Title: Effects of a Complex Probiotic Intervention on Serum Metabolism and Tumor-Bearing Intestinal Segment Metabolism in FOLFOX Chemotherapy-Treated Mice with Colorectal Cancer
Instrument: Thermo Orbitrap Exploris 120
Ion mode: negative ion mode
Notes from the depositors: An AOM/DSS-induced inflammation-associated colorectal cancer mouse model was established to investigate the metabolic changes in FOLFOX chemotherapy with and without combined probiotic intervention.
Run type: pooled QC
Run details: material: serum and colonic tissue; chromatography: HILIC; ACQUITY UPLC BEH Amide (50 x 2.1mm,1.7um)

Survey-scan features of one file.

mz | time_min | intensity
330.846 | 0.13 | 2.6e4
248.972 | 0.19 | 2.6e5
365.032 | 0.22 | 1.7e6
377.068 | 0.23 | 1.3e6
261.006 | 0.25 | 1.1e6
249.007 | 0.25 | 9.5e5
294.004 | 0.26 | 1.8e6
74.989 | 0.26 | 1.6e6
941.202 | 0.26 | 1.3e6
449.041 | 0.26 | 1.1e6
387.095 | 0.27 | 1.5e6
983.810 | 0.35 | 1.3e6
981.797 | 0.35 | 1.0e6
597.427 | 0.36 | 1.5e6
649.447 | 0.37 | 1.6e6
465.302 | 0.37 | 1.1e6
311.168 | 0.37 | 1.1e6
179.988 | 0.38 | 8.0e5
531.439 | 0.39 | 1.8e6
215.001 | 0.39 | 1.2e6
349.202 | 0.39 | 1.1e6
774.536 | 0.39 | 1.1e6
579.438 | 0.39 | 8.4e5
73.029 | 0.40 | 1.1e6
775.546 | 0.41 | 1.2e6
855.499 | 0.41 | 1.1e6
111.008 | 0.41 | 1.0e6
499.377 | 0.41 | 7.9e5
881.515 | 0.41 | 7.0e5
501.393 | 0.43 | 1.3e6
283.227 | 0.43 | 1.0e6
263.999 | 0.43 | 9.8e5
477.393 | 0.43 | 9.2e5
263.164 | 0.43 | 7.8e5
101.060 | 0.43 | 7.5e5
291.195 | 0.43 | 6.4e5
268.030 | 0.43 | 5.3e5
361.200 | 0.43 | 3.9e5
555.439 | 0.44 | 1.6e6
279.159 | 0.44 | 1.5e6
247.082 | 0.44 | 1.0e6
503.409 | 0.44 | 9.4e5
447.346 | 0.44 | 8.9e5
819.550 | 0.44 | 8.1e5
529.424 | 0.44 | 6.9e5
257.211 | 0.44 | 6.8e5
475.378 | 0.44 | 6.4e5
211.133 | 0.44 | 5.6e5
425.254 | 0.44 | 4.6e5
183.102 | 0.45 | 1.6e6
780.480 | 0.45 | 1.6e6
793.542 | 0.45 | 1.4e6
791.528 | 0.45 | 1.1e6
767.529 | 0.45 | 7.1e5
763.555 | 0.45 | 6.8e5
795.558 | 0.45 | 6.2e5
818.549 | 0.45 | 6.1e5
219.174 | 0.45 | 4.0e5
865.640 | 0.45 | 3.6e5
553.373 | 0.45 | 3.4e5
365.267 | 0.45 | 3.3e5
781.483 | 0.46 | 1.5e6
429.299 | 0.46 | 1.4e6
284.960 | 0.46 | 1.3e6
347.185 | 0.46 | 4.1e5
76.970 | 0.46 | 3.9e5
249.024 | 0.46 | 2.3e5
184.822 | 0.47 | 1.7e6
160.842 | 0.47 | 1.6e6
180.826 | 0.47 | 1.6e6
866.506 | 0.47 | 1.4e6
449.149 | 0.47 | 1.4e6
836.477 | 0.47 | 1.3e6
864.508 | 0.47 | 1.3e6
242.048 | 0.47 | 1.2e6
198.798 | 0.47 | 1.2e6
286.958 | 0.47 | 1.1e6
178.843 | 0.47 | 1.0e6
180.841 | 0.47 | 9.7e5
162.840 | 0.47 | 8.2e5
840.491 | 0.47 | 8.0e5
174.055 | 0.47 | 7.6e5
500.191 | 0.47 | 7.5e5
959.609 | 0.47 | 7.4e5
142.917 | 0.47 | 7.3e5
987.640 | 0.47 | 7.0e5
140.919 | 0.47 | 7.0e5
158.844 | 0.47 | 6.9e5
393.163 | 0.47 | 6.3e5
395.161 | 0.47 | 6.2e5
233.931 | 0.47 | 6.1e5
200.796 | 0.47 | 6.0e5
284.053 | 0.47 | 5.7e5
763.594 | 0.47 | 5.7e5
890.507 | 0.47 | 5.3e5
884.478 | 0.47 | 5.2e5
904.613 | 0.47 | 4.9e5
961.623 | 0.47 | 4.3e5
303.958 | 0.47 | 4.1e5
445.121 | 0.47 | 3.9e5
